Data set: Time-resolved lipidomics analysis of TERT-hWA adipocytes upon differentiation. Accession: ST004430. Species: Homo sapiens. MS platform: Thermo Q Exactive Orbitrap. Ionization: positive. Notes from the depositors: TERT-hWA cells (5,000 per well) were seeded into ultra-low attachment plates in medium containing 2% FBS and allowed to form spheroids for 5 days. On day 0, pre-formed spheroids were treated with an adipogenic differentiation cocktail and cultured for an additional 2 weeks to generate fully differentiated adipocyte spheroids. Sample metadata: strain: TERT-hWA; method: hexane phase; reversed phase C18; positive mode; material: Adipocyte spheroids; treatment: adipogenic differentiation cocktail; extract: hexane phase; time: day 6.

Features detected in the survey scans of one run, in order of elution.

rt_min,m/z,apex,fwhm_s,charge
6.00,490.345,1.3e5,51,1
6.00,478.410,5.4e4,62,-
6.00,583.296,4.1e4,56,-
6.00,376.379,3.4e4,16,-
6.00,504.392,2.5e4,16,-
6.05,574.390,2.1e5,8,-
6.05,561.427,1.0e5,54,-
6.05,518.376,1.0e5,46,-
6.05,955.570,8.0e4,13,-
6.05,606.788,4.4e4,279,-
6.05,392.796,3.2e4,193,-
6.05,253.216,2.4e4,29,-
6.10,546.408,1.4e5,56,-
6.10,276.217,2.9e4,29,-
6.14,497.259,2.7e5,48,1
6.14,532.392,1.1e5,56,-
6.14,730.246,9.0e4,11,-
6.14,364.357,8.2e4,27,-
6.14,731.247,7.2e4,11,-
6.14,520.364,6.3e4,49,-
6.14,504.322,3.7e4,51,-
6.14,620.372,3.1e4,16,-
6.14,299.258,2.6e4,19,-
6.18,983.566,2.3e5,21,1
6.18,962.635,1.8e5,19,1
6.18,392.260,1.3e5,11,-
6.18,967.592,9.9e4,21,1
6.18,522.312,9.1e4,49,-
6.18,990.668,7.4e4,16,1
6.18,354.337,3.2e4,24,-
6.23,482.325,4.3e4,45,-
6.23,831.575,4.0e4,45,-
6.23,376.342,3.7e4,51,-
6.23,752.791,3.4e4,29,-
6.23,290.233,2.2e4,19,-
6.27,476.352,1.7e5,11,-
6.27,521.269,8.7e4,13,-
6.27,293.174,3.7e4,104,-
6.27,615.487,3.0e4,67,-
6.27,640.536,2.7e4,11,-
6.27,315.178,2.5e4,19,-
6.32,682.526,5.5e4,29,-
6.32,687.481,5.0e4,37,-
6.32,710.557,3.1e4,19,-
6.32,259.123,3.0e4,48,-
6.32,459.269,2.8e4,29,-
6.36,368.425,2.2e5,83,1
6.36,661.465,9.0e4,29,1
6.36,656.510,6.5e4,24,-
6.36,578.422,6.0e4,16,1
6.36,684.540,5.1e4,13,-
6.36,375.067,2.7e4,24,-
6.36,269.136,2.6e4,37,-
6.41,406.785,2.7e4,32,-
6.41,381.319,2.6e4,29,-
6.41,288.254,2.5e4,19,-
6.45,324.326,1.8e5,11,-
6.45,596.510,4.9e4,13,-
6.45,390.394,3.8e4,21,-
6.45,271.115,3.1e4,37,-
6.49,576.418,2.5e5,11,-
6.49,534.372,1.7e5,11,-
6.49,352.248,3.1e4,69,-
6.49,261.243,3.0e4,24,-
6.49,418.810,3.0e4,24,-
6.49,304.212,2.8e4,50,-
6.54,369.243,2.0e5,11,-
6.54,541.285,1.9e5,11,-
6.54,326.342,1.6e5,58,1
6.54,495.395,1.2e5,11,-
6.54,476.373,5.5e4,21,-
6.54,399.348,4.9e4,40,-
6.54,453.299,3.6e4,21,-
6.54,460.783,3.2e4,59,-
6.54,284.222,2.9e4,59,-
6.54,280.097,2.8e4,62,-
6.54,364.234,2.6e4,35,-
6.54,271.227,2.6e4,37,-
6.54,317.886,2.3e4,27,-
6.58,606.416,1.8e5,13,1
6.58,627.345,1.1e5,11,-
6.58,552.484,4.6e4,35,-
6.58,277.216,4.3e4,19,-
6.58,431.316,4.3e4,16,-
6.58,484.802,3.3e4,228,-
6.58,631.809,3.0e4,32,-
6.58,294.228,2.5e4,29,-
6.63,589.390,1.7e5,11,-
6.63,442.389,1.1e5,11,-
6.63,397.332,9.7e4,11,-
6.63,611.371,7.7e4,11,-
6.63,467.400,6.4e4,11,-
6.63,422.343,6.0e4,11,-
6.63,283.151,2.7e4,27,-
6.63,498.828,2.6e4,27,-
6.63,699.797,2.3e4,27,-
6.67,404.332,1.5e5,11,-
6.67,535.399,2.8e4,40,-
6.67,330.264,2.2e4,13,-
6.72,357.384,5.1e4,16,-
6.72,373.070,3.1e4,69,-
6.76,493.351,1.2e5,32,-
6.76,508.458,8.6e4,19,-
6.76,328.248,2.9e4,19,-
6.76,702.537,2.5e4,35,-
6.76,439.872,2.4e4,21,-
6.76,458.787,2.4e4,21,-
6.80,360.324,1.5e5,13,-
6.80,318.228,3.9e4,247,-
6.80,300.254,3.8e4,282,-
6.80,377.303,3.2e4,13,-
6.80,375.067,2.5e4,16,-
6.85,517.332,1.3e5,11,-
6.85,407.335,3.0e4,56,-
6.85,414.313,2.5e4,21,-
6.85,274.165,2.3e4,21,-
6.89,516.427,1.5e5,35,1
6.89,488.395,1.5e5,35,1
6.89,595.377,7.6e4,11,-
6.89,509.325,5.1e4,21,-
6.94,891.356,2.6e5,11,-
6.94,886.401,2.4e5,11,-
6.94,464.431,1.0e5,19,-
6.94,513.322,5.8e4,11,-
6.94,458.421,3.2e4,21,-
6.94,499.905,2.6e4,19,-
6.94,436.857,2.5e4,21,-
6.98,479.354,1.3e5,11,-
6.98,284.186,4.2e4,389,-
6.98,483.288,3.1e4,11,-
7.03,612.164,2.4e5,19,1
7.03,490.389,1.4e5,29,1
7.03,580.229,9.3e4,27,1
7.03,480.354,7.6e4,112,-
7.03,288.181,4.0e4,386,-
7.03,269.075,3.8e4,198,-
7.03,371.101,3.8e4,29,-
7.03,370.129,3.3e4,85,-
7.07,445.332,1.3e5,29,1
7.07,804.264,9.5e4,11,-
7.07,563.278,5.2e4,11,-
7.07,448.400,4.9e4,45,-
7.07,295.227,3.2e4,80,-
7.07,270.978,2.7e4,24,-
7.11,687.415,1.5e5,11,-
7.11,467.314,8.9e4,29,-
7.11,541.296,6.8e4,13,-
7.11,587.374,6.1e4,24,-
7.11,1187.680,5.8e4,11,-
7.11,759.502,3.0e4,27,-
7.16,1159.686,1.4e5,13,1
7.16,420.405,1.3e5,21,-
7.16,1138.756,9.5e4,13,1
7.16,564.367,7.3e4,11,-
7.16,429.844,3.4e4,301,-
7.16,414.868,3.2e4,40,-
7.20,562.819,4.6e4,365,-
7.20,439.357,3.9e4,19,-
7.25,511.359,1.1e5,27,-
7.25,492.376,9.7e4,38,-
7.25,537.317,6.2e4,21,-
7.25,901.653,4.8e4,21,-
7.25,911.717,4.4e4,16,-
7.25,887.639,4.0e4,21,-
7.25,280.176,3.4e4,293,-
7.25,276.217,3.0e4,40,-
7.29,447.322,1.3e5,35,-
7.29,594.395,4.5e4,32,-
7.29,550.474,4.1e4,13,-
7.29,280.097,3.7e4,56,-
7.29,529.388,3.6e4,13,-
7.29,294.264,3.4e4,72,-
7.29,284.222,2.9e4,38,-
7.29,281.165,2.6e4,46,-
7.33,694.460,1.9e5,11,-
7.33,931.643,1.3e5,21,1
7.33,666.429,1.3e5,11,-
7.33,534.416,7.5e4,38,-
7.33,549.336,6.4e4,21,-
7.33,441.789,4.8e4,53,-
7.33,373.140,4.5e4,394,-
7.33,672.778,4.1e4,336,-
7.33,572.848,3.9e4,255,-
7.33,299.147,3.2e4,80,-
7.33,747.481,3.1e4,27,-
7.33,315.178,2.6e4,19,-
7.38,366.373,2.5e5,11,-
7.38,859.606,1.8e5,38,1
7.38,447.373,1.1e5,38,-
7.38,376.379,9.6e4,16,-
7.38,469.364,8.5e4,43,-
7.38,469.357,6.0e4,32,-
7.38,447.306,5.8e4,19,-
7.38,334.837,5.2e4,392,-
7.38,538.800,5.2e4,327,-
7.38,359.859,4.6e4,354,-
7.38,615.488,3.2e4,40,-
7.38,541.451,2.8e4,32,-
7.38,284.207,2.7e4,24,-
7.43,459.254,1.7e5,11,-
